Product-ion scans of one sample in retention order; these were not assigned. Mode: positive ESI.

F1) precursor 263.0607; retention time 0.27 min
strong (>30%): 122.071
medium (5-30%): 143.018 144.047 161.027 162.032 179.038 203.037 263.060
weak (<5%): 126.033 173.039

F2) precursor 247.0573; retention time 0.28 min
strong (>30%): 247.055
medium (5-30%): 84.082 86.098 129.100 130.082 140.082 148.061 184.074 186.095 200.104

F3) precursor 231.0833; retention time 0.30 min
strong (>30%): 231.084
medium (5-30%): 100.076 114.065 196.058
weak (<5%): 86.097 130.089 161.029 168.099 184.107 191.041

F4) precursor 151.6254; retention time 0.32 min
strong (>30%): 110.036 114.126 128.019 135.030
medium (5-30%): 75.067 84.038 98.977 110.007 135.065 141.141

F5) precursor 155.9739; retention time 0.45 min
strong (>30%): 129.996 132.958 150.968 155.975
medium (5-30%): 92.049 99.065 127.110 130.062 134.996 139.086

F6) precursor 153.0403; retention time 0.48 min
strong (>30%): 153.038
medium (5-30%): 84.960 109.991 110.030 111.967 136.013 148.964 151.048

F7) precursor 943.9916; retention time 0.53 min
strong (>30%): 943.998
medium (5-30%): 365.116 410.502 412.145 465.406 578.185 657.044 659.970 717.100 750.003

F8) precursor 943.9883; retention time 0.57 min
strong (>30%): 943.995
medium (5-30%): 267.103 299.068 395.881 397.130 403.118 502.985 526.105 554.979 653.968

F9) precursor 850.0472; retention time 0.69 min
strong (>30%): 807.995 850.054
medium (5-30%): 247.014 310.042 340.916 465.899 675.976 694.993 809.005 809.999

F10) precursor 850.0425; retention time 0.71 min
strong (>30%): 808.002 850.051
medium (5-30%): 431.944 451.955 543.953 563.967 634.508 655.974 702.609 809.000

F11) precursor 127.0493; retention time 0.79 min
strong (>30%): 127.051
medium (5-30%): 84.960 108.912 120.976

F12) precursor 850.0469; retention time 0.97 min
strong (>30%): 807.994
medium (5-30%): 162.969 268.929 297.904 359.944 543.967 563.977 675.967 696.024 809.003

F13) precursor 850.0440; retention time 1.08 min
strong (>30%): 808.008 809.008 850.044
medium (5-30%): 239.115 245.936 308.995 675.967 676.002 719.594 811.015

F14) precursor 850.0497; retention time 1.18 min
strong (>30%): 807.998
medium (5-30%): 252.109 348.972 523.954 581.142 615.450 675.975 808.994 810.012 850.045

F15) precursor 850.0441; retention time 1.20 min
strong (>30%): 808.000
medium (5-30%): 237.004 245.939 334.014 577.509 583.995 693.982 808.997 810.010 850.043

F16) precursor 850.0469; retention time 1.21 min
strong (>30%): 807.998 809.009
medium (5-30%): 235.982 245.936 266.942 451.969 635.961 655.975 668.624 850.050

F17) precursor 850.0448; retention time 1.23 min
strong (>30%): 808.008
medium (5-30%): 245.936 303.206 357.950 375.963 431.946 441.833 543.948 808.998 850.049

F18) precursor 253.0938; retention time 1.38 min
strong (>30%): 137.045
medium (5-30%): 132.960 136.039 150.967 188.972 214.026 218.134 219.219 229.043 234.182

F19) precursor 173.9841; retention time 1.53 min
strong (>30%): 173.985
medium (5-30%): 96.069 110.976 111.988 130.000 132.959 150.968 153.030 154.029 155.972

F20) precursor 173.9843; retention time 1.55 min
strong (>30%): 155.974 173.986
medium (5-30%): 110.064 111.029 111.982 139.080 144.978 150.968 158.093 163.019

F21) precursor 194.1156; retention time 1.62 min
strong (>30%): 194.116
medium (5-30%): 111.010 130.089 132.959 135.044 153.045 161.118 164.983 171.981 182.028

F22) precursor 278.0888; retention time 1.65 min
strong (>30%): 278.088
medium (5-30%): 136.074 137.043 149.028 175.055 214.070 259.079 260.080 260.150 261.091

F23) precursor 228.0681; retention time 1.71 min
strong (>30%): 86.097 116.072 133.031
medium (5-30%): 113.968 129.100 130.091 143.098 158.009 176.019 212.085

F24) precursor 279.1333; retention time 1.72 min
strong (>30%): 116.069 136.073 279.133
medium (5-30%): 120.079 132.066 183.100 207.108 233.097 260.087 277.114

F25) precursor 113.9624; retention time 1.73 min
strong (>30%): 90.945 113.966

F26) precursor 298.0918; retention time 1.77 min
strong (>30%): 192.029 262.069 298.090
medium (5-30%): 114.063 137.058 142.088 232.058 253.147 257.040 296.133

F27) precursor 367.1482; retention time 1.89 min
strong (>30%): 121.064 182.078 188.071 228.090 229.104 247.103 332.107 350.132 365.139 365.176

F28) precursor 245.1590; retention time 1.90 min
strong (>30%): 114.065 245.161
medium (5-30%): 84.084 86.095 111.042 132.100 157.089 198.111 227.134 228.137

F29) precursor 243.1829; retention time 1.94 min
strong (>30%): 243.183
medium (5-30%): 102.089 114.047 114.066 123.116 142.033 162.018 187.045 213.036 221.080

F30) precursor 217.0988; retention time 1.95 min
strong (>30%): 144.081
medium (5-30%): 84.084 129.104 133.054 142.956 150.966 181.026 186.094 190.799 202.008

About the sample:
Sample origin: Mus musculus
MS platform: maXis
Sample: health: autism spectrum disorder model
Project: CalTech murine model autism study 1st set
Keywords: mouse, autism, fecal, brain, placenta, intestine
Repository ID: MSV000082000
